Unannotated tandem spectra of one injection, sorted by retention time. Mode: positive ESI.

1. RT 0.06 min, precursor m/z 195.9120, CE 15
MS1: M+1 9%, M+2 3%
{107.0737 51 | 109.0102 17 | 118.9229 20 | 120.9528 24 | 137.8799 18 | 138.9486 17 | 144.9227 42 | 144.9357 100 | 151.0999 65 | 156.9631 17 | 163.9298 20 | 164.9031 31 | 186.8703 14}

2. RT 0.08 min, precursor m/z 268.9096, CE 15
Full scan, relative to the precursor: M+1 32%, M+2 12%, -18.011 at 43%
{102.9279 59 | 147.1063 34 | 150.9154 34 | 158.1015 41 | 166.9315 25 | 183.9428 34 | 191.9285 100 | 192.8678 34 | 210.8766 49 | 210.8858 41 | 212.0163 27 | 212.8651 76 | 242.9978 50}

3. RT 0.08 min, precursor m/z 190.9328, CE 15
{101.9416 69 | 104.9586 73 | 107.0507 44 | 109.0768 100 | 116.9335 62 | 122.9582 96 | 135.0452 31 | 136.0770 53 | 170.9141 71}

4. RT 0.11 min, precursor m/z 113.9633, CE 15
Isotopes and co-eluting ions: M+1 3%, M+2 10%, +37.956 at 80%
{110.3836 65 | 111.4731 100}

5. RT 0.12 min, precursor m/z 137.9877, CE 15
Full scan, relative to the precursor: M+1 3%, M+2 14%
{108.3131 75 | 122.5540 100}

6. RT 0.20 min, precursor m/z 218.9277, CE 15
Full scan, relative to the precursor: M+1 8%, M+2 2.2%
{115.0517 37 | 118.9194 100 | 120.9530 32 | 132.0423 27 | 133.9110 33 | 135.8694 33 | 136.9315 38 | 151.9226 48 | 156.0691 42 | 175.0347 25 | 176.8611 42 | 178.9201 30}

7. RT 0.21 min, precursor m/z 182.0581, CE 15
{102.0358 40 | 126.3060 83 | 126.5195 36 | 154.0823 76 | 155.3552 48 | 166.2774 40 | 182.0554 100}

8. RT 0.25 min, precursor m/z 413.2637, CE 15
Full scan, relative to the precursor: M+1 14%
{108.9877 20 | 125.9694 20 | 135.0281 18 | 159.8072 26 | 166.0043 49 | 176.9660 24 | 199.1720 17 | 199.7862 37 | 205.2012 33 | 215.2006 23 | 223.2181 23 | 226.0403 100 | 227.9504 23 | 244.7577 29 | 246.8273 18 | 249.8374 53 | 260.7950 30 | 267.8500 16 | 295.7970 52 | 300.0002 17 | 304.2653 20 | 307.2964 24 | 311.8340 29 | 325.7871 25 | 327.8097 25 | 340.7601 20 | 348.7747 17 | 413.2662 39}

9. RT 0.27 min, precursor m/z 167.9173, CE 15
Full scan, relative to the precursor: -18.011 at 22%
{103.0474 34 | 120.7293 100 | 153.0692 98}

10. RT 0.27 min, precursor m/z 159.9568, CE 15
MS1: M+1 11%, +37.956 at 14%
{113.9617 100 | 147.5127 99}

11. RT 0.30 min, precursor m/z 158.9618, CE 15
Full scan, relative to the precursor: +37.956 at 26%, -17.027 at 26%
{107.8878 36 | 115.8684 40 | 125.0477 23 | 133.8838 76 | 143.1093 100 | 150.0145 45}

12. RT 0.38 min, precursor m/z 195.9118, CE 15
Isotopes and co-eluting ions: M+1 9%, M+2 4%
{122.0591 73 | 152.0894 96 | 155.0299 85 | 155.0846 58 | 192.0488 100}

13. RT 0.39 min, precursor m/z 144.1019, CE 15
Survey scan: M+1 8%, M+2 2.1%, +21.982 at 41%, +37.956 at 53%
{144.0980 100}

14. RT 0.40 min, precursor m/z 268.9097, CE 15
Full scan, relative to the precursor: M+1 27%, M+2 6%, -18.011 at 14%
{132.9039 100 | 134.9145 37 | 149.9287 42 | 153.8671 71 | 158.0817 50 | 159.9978 71 | 163.9587 37 | 164.8387 74 | 166.9330 68 | 184.0363 58 | 184.9395 68 | 191.9322 58 | 192.8737 68 | 209.8749 42 | 212.8656 53 | 226.9221 52 | 230.8820 63}

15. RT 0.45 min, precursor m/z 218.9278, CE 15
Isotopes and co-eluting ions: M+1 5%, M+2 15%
{115.0555 25 | 118.9206 36 | 121.1572 26 | 136.9324 100 | 150.9134 25 | 150.9658 25 | 151.9203 31 | 152.0569 26 | 178.9064 52 | 185.2164 25 | 204.0779 67 | 210.8539 28}

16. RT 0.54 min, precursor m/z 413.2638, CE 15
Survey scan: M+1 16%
{124.0876 32 | 217.8569 27 | 225.1189 27 | 242.8673 88 | 247.8372 47 | 249.8342 39 | 251.9968 34 | 260.7902 29 | 265.8293 39 | 267.8481 44 | 280.7956 32 | 281.8033 32 | 284.1712 56 | 285.8526 34 | 293.8159 36 | 295.7782 37 | 297.8453 31 | 307.7034 44 | 307.8286 49 | 311.1536 69 | 311.8391 31 | 325.3801 34 | 327.8498 32 | 328.8395 32 | 336.7665 34 | 339.8255 32 | 366.4373 46 | 413.2620 100}

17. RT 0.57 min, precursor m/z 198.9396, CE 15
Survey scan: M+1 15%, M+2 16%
{100.9538 28 | 100.9739 31 | 106.0657 19 | 108.1258 15 | 108.9594 22 | 108.9637 100 | 109.9619 20 | 112.9192 15 | 121.9467 33 | 135.8667 53 | 136.1738 27 | 138.1236 54 | 138.9732 32 | 139.9410 14 | 140.9151 38 | 142.9441 33 | 163.9365 27 | 166.8425 18 | 178.9530 19 | 179.9813 41 | 196.8373 16}

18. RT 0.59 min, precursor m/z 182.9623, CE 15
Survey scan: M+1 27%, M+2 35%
{108.9605 25 | 114.9573 26 | 126.9731 71 | 132.0811 38 | 138.0541 100 | 145.9481 32 | 148.0919 29 | 157.1045 25 | 158.9325 28 | 160.9391 63 | 163.0727 32 | 163.1771 35}

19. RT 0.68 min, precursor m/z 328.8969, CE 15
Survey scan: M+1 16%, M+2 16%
{112.8957 51 | 120.9866 43 | 142.9753 17 | 150.0498 38 | 164.9312 29 | 174.9948 38 | 180.9030 71 | 186.9127 54 | 193.0404 23 | 196.8774 100 | 202.8847 64 | 204.8890 17 | 212.1065 17 | 212.8459 40 | 212.8522 85 | 214.0591 24 | 214.8468 21 | 214.8523 26 | 215.0771 20 | 218.8613 22 | 222.8408 64 | 252.0808 38 | 253.2820 21 | 271.7430 30}

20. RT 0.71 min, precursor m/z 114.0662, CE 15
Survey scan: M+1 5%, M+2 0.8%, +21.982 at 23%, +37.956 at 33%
{100.0309 3 | 101.1134 5 | 101.1273 3 | 101.9219 2 | 101.9840 3 | 102.0172 3 | 102.0260 4 | 102.8660 4 | 103.9846 3 | 104.1194 5 | 105.1364 2 | 106.0000 3 | 106.0867 2 | 106.9924 3 | 107.8804 3 | 108.0486 2 | 108.9460 4 | 110.0706 2 | 110.8876 2 | 111.1095 2 | 112.0580 2 | 114.0664 100}

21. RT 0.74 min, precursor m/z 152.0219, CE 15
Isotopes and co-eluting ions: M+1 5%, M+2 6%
{107.0625 81 | 108.0425 100 | 109.0763 65 | 142.9952 69}

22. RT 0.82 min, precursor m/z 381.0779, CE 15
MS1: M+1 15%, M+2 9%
{114.0672 56 | 119.0314 27 | 122.9772 100 | 130.0464 23 | 136.0735 45 | 144.0662 27 | 149.0481 28 | 150.0691 26 | 157.0759 33 | 160.0568 24 | 162.0779 35 | 171.0810 76 | 178.0716 24 | 180.0633 36 | 181.0710 28 | 184.0761 60 | 194.0477 23 | 200.0902 24 | 200.1404 50 | 203.0433 23 | 206.1176 34 | 209.1221 34 | 227.1228 30 | 269.1538 73 | 277.0794 29 | 290.0962 36 | 322.0852 27 | 347.1639 26}

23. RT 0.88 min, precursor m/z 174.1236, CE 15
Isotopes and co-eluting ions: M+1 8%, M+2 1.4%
{105.0502 21 | 111.0063 25 | 111.0103 38 | 114.0569 21 | 115.0576 19 | 118.0566 18 | 129.0155 20 | 130.0661 100 | 130.0952 28 | 130.1216 20 | 132.0454 15 | 134.9236 14 | 174.1256 14}

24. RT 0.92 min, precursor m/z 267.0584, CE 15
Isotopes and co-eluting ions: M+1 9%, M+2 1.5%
{109.0641 37 | 110.0716 95 | 114.0523 30 | 119.0493 47 | 124.9903 64 | 126.0212 30 | 134.0567 42 | 137.0447 38 | 153.0638 33 | 154.0443 40 | 159.0379 34 | 163.0184 73 | 166.0641 36 | 169.0289 77 | 180.0077 32 | 181.0143 51 | 182.9371 32 | 195.1988 55 | 204.1487 34 | 206.1480 59 | 207.1547 100 | 209.0919 58 | 211.1052 33 | 220.0674 56 | 220.0936 32 | 220.1361 52 | 227.7952 36 | 264.7050 36}

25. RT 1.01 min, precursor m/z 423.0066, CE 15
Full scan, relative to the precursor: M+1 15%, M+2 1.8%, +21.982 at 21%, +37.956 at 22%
{101.9625 14 | 106.9806 12 | 108.9599 7 | 114.0522 8 | 122.9752 13 | 124.9905 100 | 125.9989 11 | 126.9738 7 | 126.9857 8 | 127.0395 14 | 132.9571 10 | 140.9855 18 | 143.0539 7 | 153.0012 7 | 168.0007 8 | 168.9848 11 | 173.9618 12 | 184.9378 7 | 186.9886 9 | 187.9383 16 | 193.0592 7 | 206.8223 7 | 213.0350 7 | 229.9615 7 | 230.9828 8 | 231.0782 9 | 267.0441 6 | 361.9562 9}

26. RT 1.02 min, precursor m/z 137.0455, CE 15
{110.0350 62 | 111.0910 30 | 114.0650 30 | 119.0341 51 | 137.0423 100 | 137.0473 29}

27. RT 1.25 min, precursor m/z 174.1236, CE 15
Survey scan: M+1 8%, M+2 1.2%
{106.0744 7 | 111.0091 14 | 126.0161 5 | 130.0645 10 | 132.0453 19 | 133.0544 9 | 134.0146 7 | 134.8479 5 | 140.9556 5 | 146.0613 5 | 147.1067 7 | 148.0778 6 | 156.1366 6 | 157.0862 4 | 158.0587 10 | 161.0969 6 | 165.8081 6 | 174.1227 100}

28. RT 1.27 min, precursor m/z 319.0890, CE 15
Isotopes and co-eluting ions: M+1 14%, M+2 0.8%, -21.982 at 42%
{101.9764 61 | 102.0530 86 | 105.0347 88 | 108.0281 82 | 110.0169 88 | 110.9758 59 | 116.0177 71 | 127.0397 71 | 128.9925 100 | 129.9382 57 | 130.0479 69 | 133.9547 63 | 134.8929 100 | 136.9297 53 | 139.0040 96 | 149.0251 98 | 152.9848 63 | 166.0491 69 | 169.0488 65 | 172.0843 75 | 186.0773 61 | 194.0444 98 | 194.0495 56 | 224.9804 80 | 229.0327 80 | 245.0278 80 | 299.9838 53 | 319.0919 73}

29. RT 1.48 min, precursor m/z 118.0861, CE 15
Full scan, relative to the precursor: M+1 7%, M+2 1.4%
{118.0854 100}

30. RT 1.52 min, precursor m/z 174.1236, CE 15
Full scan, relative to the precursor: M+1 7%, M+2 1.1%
{103.0151 15 | 104.0513 25 | 108.9443 15 | 119.0136 28 | 119.1256 22 | 125.0696 32 | 126.0769 20 | 130.0667 100 | 131.0683 15 | 132.0412 9 | 132.0457 19 | 137.0321 27 | 142.8528 40 | 142.9352 11 | 149.0405 16 | 154.1101 34 | 174.1217 12 | 174.1274 20}

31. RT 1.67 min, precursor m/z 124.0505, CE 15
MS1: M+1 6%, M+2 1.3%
{124.0514 100}

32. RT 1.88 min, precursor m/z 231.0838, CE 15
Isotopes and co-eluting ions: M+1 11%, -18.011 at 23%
{103.0548 60 | 127.0947 76 | 128.0480 78 | 129.0716 57 | 130.0670 60 | 133.0535 100 | 134.0582 57 | 135.0434 46 | 136.0594 53 | 136.0670 50 | 139.0412 53 | 142.0457 58 | 143.0597 82 | 143.1209 65 | 145.0754 66 | 145.0831 67 | 150.0878 60 | 159.0699 54 | 160.0894 58 | 170.0835 58 | 173.0800 47 | 175.0870 47 | 188.0906 64 | 192.0516 75 | 192.0793 74 | 201.0486 58 | 215.0267 54 | 231.0859 74}

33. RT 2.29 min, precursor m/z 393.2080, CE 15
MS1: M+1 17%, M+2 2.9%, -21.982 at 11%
{106.0635 2 | 110.0704 3 | 114.0273 2 | 120.0807 5 | 127.0560 1 | 129.0708 3 | 132.0887 2 | 143.0669 1 | 147.0446 2 | 147.1040 2 | 160.0760 1 | 173.0695 4 | 175.1074 2 | 178.1010 2 | 181.0176 2 | 197.0414 2 | 198.0866 2 | 199.0305 2 | 219.0580 2 | 223.0677 3 | 227.1105 1 | 236.0909 2 | 237.2824 2 | 325.0946 2 | 331.0991 3 | 349.1699 2 | 349.1806 2 | 393.2064 100}

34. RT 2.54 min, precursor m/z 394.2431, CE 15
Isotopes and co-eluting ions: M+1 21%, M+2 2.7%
{110.0717 38 | 120.0556 6 | 121.0656 11 | 136.0870 57 | 137.0271 7 | 161.0720 9 | 164.0811 13 | 164.1143 8 | 174.0909 7 | 176.1176 40 | 188.0817 11 | 197.1002 7 | 219.1021 7 | 220.0263 7 | 220.1080 100 | 221.1119 7 | 234.2944 7 | 235.1552 58 | 236.1601 10 | 237.0775 11 | 247.2377 7 | 263.1465 10 | 281.1571 7 | 295.1757 23 | 323.2061 7 | 333.1884 10 | 394.2375 8 | 394.2482 7}

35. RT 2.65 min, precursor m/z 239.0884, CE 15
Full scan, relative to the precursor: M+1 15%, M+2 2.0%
{105.0715 23 | 115.0523 18 | 119.0621 13 | 121.0646 23 | 123.0674 12 | 127.0545 11 | 130.0685 13 | 133.0217 12 | 135.0807 10 | 136.0362 9 | 136.0822 11 | 137.0266 16 | 141.0707 14 | 145.0306 12 | 148.0146 11 | 151.0746 23 | 151.9922 10 | 154.0654 19 | 171.1124 21 | 176.0534 11 | 187.1243 19 | 195.0347 14 | 197.0061 14 | 197.1851 11 | 203.0878 12 | 205.0866 11 | 214.1014 16 | 239.0908 100}

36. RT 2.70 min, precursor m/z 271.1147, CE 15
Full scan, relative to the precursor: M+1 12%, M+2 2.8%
{110.0616 34 | 110.0657 24 | 115.0535 21 | 122.0229 19 | 127.0755 33 | 131.0851 25 | 133.0298 22 | 139.0401 27 | 139.0467 25 | 140.0953 19 | 145.0753 17 | 146.0965 21 | 149.0241 19 | 161.0621 17 | 167.0725 31 | 169.0882 18 | 170.0785 23 | 183.0896 26 | 184.0621 18 | 185.0687 26 | 185.1047 41 | 189.9989 18 | 196.0768 18 | 222.0788 20 | 224.0602 18 | 229.1266 18 | 229.1329 100 | 237.0438 18}

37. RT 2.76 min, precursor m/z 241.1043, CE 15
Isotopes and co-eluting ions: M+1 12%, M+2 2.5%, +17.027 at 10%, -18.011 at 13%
{112.0745 55 | 117.0523 68 | 123.8497 50 | 127.0954 57 | 128.0626 100 | 129.0685 100 | 133.0854 57 | 143.9053 72 | 146.0594 57 | 147.9987 50 | 149.8630 59 | 152.0606 63 | 153.0649 78 | 159.0813 55 | 163.9256 50 | 167.0769 63 | 170.1578 50 | 171.1181 67 | 182.1092 52 | 183.1152 85 | 183.9320 57 | 184.1599 50 | 187.1228 56 | 196.0759 59 | 197.0465 59 | 197.1685 56 | 218.2329 61 | 220.1934 61}

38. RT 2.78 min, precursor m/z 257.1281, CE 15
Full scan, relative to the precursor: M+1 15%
{108.0440 12 | 111.0816 15 | 116.9743 11 | 119.0266 18 | 131.0873 19 | 134.0709 14 | 141.0601 11 | 143.0864 18 | 144.0990 13 | 145.0537 16 | 145.0647 16 | 145.0997 15 | 147.0811 11 | 155.0827 24 | 166.0582 14 | 177.0008 12 | 177.0565 13 | 178.0600 11 | 179.0833 11 | 186.0391 15 | 201.0503 30 | 201.0690 13 | 201.1099 34 | 211.1241 19 | 214.0526 13 | 236.0693 13 | 241.1339 12 | 257.1279 100}

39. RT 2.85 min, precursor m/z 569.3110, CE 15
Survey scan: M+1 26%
{569.3115 100}

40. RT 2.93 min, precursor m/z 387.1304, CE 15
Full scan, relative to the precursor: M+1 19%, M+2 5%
{109.0665 43 | 113.0600 38 | 120.0818 39 | 129.1012 100 | 137.0990 42 | 144.1004 39 | 150.0016 52 | 151.0768 94 | 161.0279 43 | 163.0038 58 | 167.1097 43 | 176.9624 53 | 178.0778 40 | 182.0040 68 | 203.9766 51 | 205.1026 45 | 211.0925 76 | 212.0695 55 | 234.0909 47 | 238.9877 45 | 240.0857 39 | 247.0608 40 | 251.0824 42 | 267.0417 55 | 272.0854 47 | 275.0822 43 | 286.7893 40 | 348.7946 40}

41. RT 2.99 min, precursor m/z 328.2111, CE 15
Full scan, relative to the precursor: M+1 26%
{105.0716 40 | 106.0769 25 | 109.1021 32 | 121.1009 58 | 124.0773 29 | 128.0706 29 | 129.0718 46 | 131.0895 31 | 133.0982 27 | 133.1025 30 | 134.1043 24 | 139.1129 52 | 141.1017 55 | 144.1008 58 | 149.0991 51 | 151.1098 34 | 152.0737 23 | 161.0588 22 | 171.0839 33 | 173.0824 25 | 219.1717 23 | 221.1133 28 | 221.1347 22 | 253.0858 28 | 253.1188 23 | 265.1295 49 | 313.0948 21 | 328.2108 100}

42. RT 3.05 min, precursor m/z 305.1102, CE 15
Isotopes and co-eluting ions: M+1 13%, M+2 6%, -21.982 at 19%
{123.0578 22 | 128.9868 31 | 131.0871 32 | 142.0509 23 | 151.0357 25 | 151.0427 23 | 152.0596 20 | 163.0068 35 | 163.9591 43 | 164.0379 20 | 165.0919 28 | 167.0430 20 | 176.0206 35 | 180.0710 100 | 198.0281 21 | 198.0790 33 | 198.0873 50 | 205.0992 29 | 224.0570 32 | 224.0648 44 | 225.0689 21 | 230.0340 27 | 259.1431 24 | 260.0933 30 | 263.1284 24 | 288.0859 38 | 301.1815 22 | 305.1128 96}

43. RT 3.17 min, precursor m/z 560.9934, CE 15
{112.0868 75 | 142.0125 34 | 194.2145 43 | 206.0127 27 | 210.0347 27 | 216.1426 50 | 216.9788 42 | 217.0471 28 | 232.2024 29 | 248.0835 33 | 260.1205 28 | 283.0227 34 | 285.1130 31 | 326.1817 29 | 335.0865 27 | 397.1176 27 | 408.1910 38 | 412.2159 29 | 435.1616 47 | 436.2353 43 | 439.2982 33 | 447.0393 42 | 447.8451 29 | 454.3703 58 | 460.9145 30 | 486.3020 52 | 488.2913 29 | 543.3242 100}

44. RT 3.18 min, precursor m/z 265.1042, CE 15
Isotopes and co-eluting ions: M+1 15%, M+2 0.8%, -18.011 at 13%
{104.0582 42 | 109.9808 64 | 129.0668 43 | 130.0495 74 | 130.0669 46 | 132.9038 49 | 133.9109 51 | 135.9094 42 | 139.0783 52 | 142.0743 46 | 147.0131 81 | 153.0233 78 | 165.0690 58 | 166.0550 100 | 167.0378 91 | 167.0840 46 | 171.8763 65 | 175.1113 54 | 181.0531 49 | 185.0985 46 | 189.1055 64 | 198.9303 42 | 205.0535 55 | 206.0801 63 | 215.1055 65 | 227.0472 57 | 237.0677 43 | 250.1001 59}

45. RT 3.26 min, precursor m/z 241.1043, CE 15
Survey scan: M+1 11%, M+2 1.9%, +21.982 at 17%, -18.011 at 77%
{110.0615 45 | 117.0676 100 | 119.0850 53 | 121.0633 53 | 125.0977 63 | 129.0667 76 | 132.9026 53 | 136.0515 48 | 136.0820 45 | 137.0621 76 | 141.0687 63 | 142.0768 47 | 146.1038 50 | 147.0796 66 | 148.0519 82 | 149.0561 40 | 160.1199 55 | 165.0729 55 | 167.0630 50 | 171.0138 66 | 181.0353 45 | 181.0844 48 | 181.1076 74 | 188.0028 81 | 193.1013 69 | 195.1049 52 | 211.0052 48 | 223.0798 45}

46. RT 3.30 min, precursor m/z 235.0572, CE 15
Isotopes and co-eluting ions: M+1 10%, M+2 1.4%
{103.0536 62 | 108.0508 39 | 116.0142 100 | 118.0648 48 | 120.0882 51 | 128.9625 38 | 129.0717 46 | 132.9440 44 | 133.0670 48 | 133.1003 41 | 133.9153 73 | 137.0576 66 | 145.0674 93 | 146.1040 68 | 147.0720 54 | 149.1061 65 | 150.0883 47 | 150.0949 60 | 171.0228 55 | 173.0527 51 | 174.0409 68 | 193.0072 39 | 193.0976 41 | 194.0620 55 | 197.9727 72 | 216.0248 75 | 217.1204 41 | 221.0086 42}

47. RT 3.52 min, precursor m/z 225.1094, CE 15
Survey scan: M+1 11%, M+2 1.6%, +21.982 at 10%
{108.0894 31 | 110.1055 32 | 115.0534 28 | 119.0849 21 | 121.0747 23 | 122.9413 48 | 130.0045 25 | 130.9841 23 | 133.0624 67 | 134.0947 43 | 136.9886 28 | 138.0226 36 | 139.0559 45 | 141.0643 37 | 141.0726 71 | 142.0804 45 | 145.1054 35 | 149.9071 27 | 153.0665 27 | 161.9859 24 | 164.9336 32 | 167.0739 28 | 170.0950 23 | 177.0756 100 | 182.9773 28 | 183.0421 52 | 201.1278 36 | 207.0442 24}

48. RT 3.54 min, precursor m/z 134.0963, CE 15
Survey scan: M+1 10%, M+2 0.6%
{117.0712 100}

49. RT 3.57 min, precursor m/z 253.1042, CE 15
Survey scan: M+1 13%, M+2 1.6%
{115.8473 42 | 116.0893 85 | 117.0070 100 | 119.0861 63 | 121.1016 52 | 125.0955 63 | 129.0701 81 | 130.0712 44 | 139.0711 41 | 139.0760 49 | 142.1211 64 | 155.1665 38 | 157.0988 82 | 162.9833 53 | 165.8748 45 | 167.0627 56 | 171.1199 88 | 182.0482 46 | 187.9905 52 | 191.0699 40 | 195.1383 45 | 195.9188 42 | 208.1102 39 | 213.2643 43 | 213.8607 39 | 228.1528 42 | 242.3069 38 | 246.8299 72}

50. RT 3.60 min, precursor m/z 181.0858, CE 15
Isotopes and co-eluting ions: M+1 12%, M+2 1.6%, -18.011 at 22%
{100.9559 41 | 107.0828 33 | 111.0427 50 | 111.0473 54 | 117.0679 100 | 119.0870 34 | 121.0657 39 | 125.0591 80 | 139.0530 39 | 140.0406 54 | 140.0473 27 | 145.0680 39 | 151.0569 46 | 153.0719 64 | 153.0881 84 | 154.0794 30 | 159.0812 32 | 162.0560 27 | 163.0775 59 | 167.0798 43}

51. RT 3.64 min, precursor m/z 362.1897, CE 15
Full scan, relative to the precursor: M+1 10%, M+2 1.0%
{115.0046 13 | 117.0690 9 | 141.0107 9 | 147.1169 20 | 159.0370 9 | 170.0733 8 | 173.0051 7 | 173.0969 12 | 185.0983 8 | 188.0697 9 | 198.8592 18 | 200.0711 9 | 205.8836 10 | 217.1651 11 | 217.2048 9 | 243.7751 9 | 247.0976 7 | 251.1782 9 | 269.1889 21 | 280.9635 7 | 286.7855 9 | 298.1692 8 | 302.7839 9 | 304.0976 8 | 344.7737 8 | 347.2220 8 | 348.1219 10 | 362.1896 100}

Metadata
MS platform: Waters SYNAPT G2-S
